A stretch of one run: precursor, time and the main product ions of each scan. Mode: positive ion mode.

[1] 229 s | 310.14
292.12  999
282.11  170
264.14  217
177.96  62
166.08  208
119.99  45

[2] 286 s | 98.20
98.18  999
89.39  658
88.77  189

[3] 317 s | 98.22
98.19  999
89.41  879
88.76  166

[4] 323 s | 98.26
98.25  999
89.40  866
88.80  123

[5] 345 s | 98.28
98.33  999
89.33  852

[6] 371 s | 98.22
98.19  983
89.41  999
88.80  206

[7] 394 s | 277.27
259.01  115
242.16  43
233.09  114
232.10  745
157.08  328
148.02  85
146.88  999
132.04  44
131.04  551
115.06  36
113.96  515
85.88  143

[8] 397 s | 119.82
110.40  30
107.67  167
99.40  78
98.79  267
90.88  74
78.76  999

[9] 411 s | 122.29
110.59  243
109.88  61
104.90  61
101.92  999
101.29  118
80.80  79
78.81  51

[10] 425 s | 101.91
99.11  110
90.31  999
81.35  823

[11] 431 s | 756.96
739.42  36
611.25  244
595.25  290
577.27  38
541.20  45
491.20  33
473.28  35
449.13  999
431.28  50
413.21  43
345.21  60
303.14  570

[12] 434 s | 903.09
885.37  68
884.59  40
757.29  79
741.34  999
740.72  84
723.34  106
705.06  46
637.33  38
619.28  36
595.28  654
579.43  76
577.30  68
561.35  59
525.34  74
475.15  36
457.35  38
433.28  552
415.26  81
397.28  85
329.07  93
287.01  421

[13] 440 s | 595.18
449.19  493
433.16  999
303.08  31
287.15  226

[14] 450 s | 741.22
595.26  111
579.21  198
433.18  999
287.07  587

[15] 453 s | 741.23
595.27  118
579.24  183
433.24  999
287.03  563

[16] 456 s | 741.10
595.26  144
579.23  249
433.17  999
287.06  609

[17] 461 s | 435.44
418.51  32
417.49  288
337.27  91
336.28  999
227.20  56
226.15  514
210.09  112
209.07  191

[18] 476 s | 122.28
110.82  152
110.12  145
104.89  66
101.91  999
100.92  32
80.83  82
78.89  52

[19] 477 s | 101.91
99.19  121
90.29  999
81.36  773

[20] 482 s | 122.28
110.79  165
110.01  114
104.88  83
101.89  999
101.01  60
80.85  81
78.89  55

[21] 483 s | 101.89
99.16  102
90.32  999
81.38  869

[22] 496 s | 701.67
701.64  999
684.75  101
683.62  113
658.78  20
657.61  24
592.75  5
591.66  14
493.54  6
475.52  5
458.52  5
457.44  14

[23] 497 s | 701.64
701.65  999
684.65  56
683.64  114
658.82  9
657.67  20
592.62  6
591.65  13
457.48  14

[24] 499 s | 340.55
332.37  52
331.49  907
277.75  45
276.88  999
267.79  39
228.18  92
227.14  207
211.15  38
210.10  345
209.10  88

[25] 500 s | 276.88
267.86  87
228.29  40
227.20  999
213.33  41
211.17  65
210.08  549

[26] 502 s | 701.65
701.62  999
684.69  87
683.64  109
658.77  13
657.75  20
592.66  10
591.68  14
493.49  7
458.55  6
457.44  14

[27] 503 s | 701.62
701.63  999
684.68  54
683.60  119
658.81  10
657.68  26
592.73  6
591.61  15
493.40  6
457.45  17

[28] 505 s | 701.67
701.64  999
684.70  90
683.65  122
658.78  16
657.59  18
592.60  9
591.67  18
457.49  13

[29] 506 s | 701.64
701.65  999
684.76  56
683.64  115
658.76  6
657.75  27
591.61  14
457.50  13

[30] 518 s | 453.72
445.53  72
444.65  999
435.42  47
390.08  240
340.32  78
337.28  72
210.14  56

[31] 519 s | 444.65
436.57  114
435.63  999
395.47  90
394.82  226
381.66  134
381.04  157
339.83  49
337.35  88
336.34  167
331.54  278
326.49  34
228.22  34
227.26  56
226.20  98
210.20  159
209.08  73

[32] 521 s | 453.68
445.10  662
444.47  999
436.27  38
435.46  62
390.13  372
381.00  53
340.94  56
340.27  143
337.29  105
276.80  45
227.06  52
210.16  92

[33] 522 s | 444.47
436.55  89
435.62  999
394.96  450
385.82  40
381.12  186
371.98  33
337.33  111
336.26  164
331.60  205
326.45  47
322.61  34
267.96  47
228.21  39
227.15  63
226.19  96
210.08  143
209.11  100

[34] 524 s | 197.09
179.02  999
169.08  67
160.99  122
150.99  37
134.98  526
112.95  59

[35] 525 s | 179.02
160.99  999
151.04  134
136.91  113
134.96  85
133.00  356
122.99  34
120.98  142
106.88  261
92.89  96

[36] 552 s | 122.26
110.74  223
109.99  102
104.93  69
101.88  999
100.86  50
80.88  95
78.86  58

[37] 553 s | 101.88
99.26  102
90.32  999
81.33  766

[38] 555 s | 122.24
110.62  194
109.82  99
104.82  140
101.92  999
100.87  82
80.73  140
78.89  95

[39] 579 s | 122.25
110.67  206
109.73  89
104.91  103
101.88  999
100.83  65
80.80  108
78.87  82

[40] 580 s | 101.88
99.22  129
90.27  999
81.26  736

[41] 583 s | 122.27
110.80  164
110.19  131
104.82  43
101.86  999
101.01  38
80.85  69
78.86  48

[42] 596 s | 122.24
110.61  276
109.90  153
104.86  99
101.89  999
100.83  79
80.83  126
78.81  95

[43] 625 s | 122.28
110.72  204
109.78  50
104.83  113
101.86  999
80.79  76
78.78  51

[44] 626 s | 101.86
99.18  78
90.25  999
81.35  859

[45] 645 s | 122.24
110.80  155
110.03  100
104.91  95
101.90  999
100.85  41
80.83  88
78.88  68

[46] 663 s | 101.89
99.15  105
90.29  999
81.39  789

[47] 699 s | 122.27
110.84  119
110.22  126
104.78  59
101.86  999
80.85  64
78.86  53

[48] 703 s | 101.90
99.06  100
90.32  999
81.35  799

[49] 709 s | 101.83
99.18  106
90.33  999
81.33  825

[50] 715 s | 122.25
110.78  220
110.08  117
104.89  106
101.89  999
80.79  108
78.91  47

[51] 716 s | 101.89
99.09  130
90.33  999
81.36  759

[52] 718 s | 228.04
211.18  453
210.17  363
209.31  36
193.06  639
186.94  999
175.13  360

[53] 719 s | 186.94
163.89  262
145.73  999
142.88  426
140.92  77
135.86  59
124.84  455
114.81  512
96.81  226

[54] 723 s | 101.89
99.19  113
90.29  999
81.39  777

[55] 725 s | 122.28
110.82  161
110.16  108
104.90  53
101.87  999
80.79  74
78.86  32

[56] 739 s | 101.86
99.22  104
90.29  999
81.37  761

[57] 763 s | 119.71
119.97  35
109.88  104
108.38  131
107.51  80
101.87  34
100.88  86
99.40  31
98.75  605
91.85  49
90.91  270
78.81  999
68.77  159

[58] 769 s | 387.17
369.27  337
281.09  999
265.15  290
263.10  440
245.09  162
233.08  139
144.97  108
136.96  36
126.94  250
118.91  174

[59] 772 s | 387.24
369.31  345
281.08  999
265.17  248
263.13  541
245.12  147
233.08  180
203.06  43
144.89  132
137.01  94
126.95  244
118.90  169

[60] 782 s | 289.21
271.23  999
253.17  110
243.26  123
233.14  68
215.18  84
173.06  32
159.04  187

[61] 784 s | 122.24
110.70  238
109.86  33
104.93  108
101.81  999
80.76  132
78.84  82

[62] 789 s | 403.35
386.29  85
385.20  550
376.30  33
375.25  235
358.24  149
357.22  999
329.29  57
238.13  144
210.04  213

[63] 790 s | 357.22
339.27  37
330.23  118
329.21  999
301.24  74
238.07  194
222.12  82
211.12  56
210.09  705
198.06  35
182.09  82

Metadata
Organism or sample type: Celastrus orbiculatus
Mass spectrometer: Thermo LTQ
Title: 20200424 Celastrace orbiculatus CBNU
Keywords: Dihydroagarofuran
Repository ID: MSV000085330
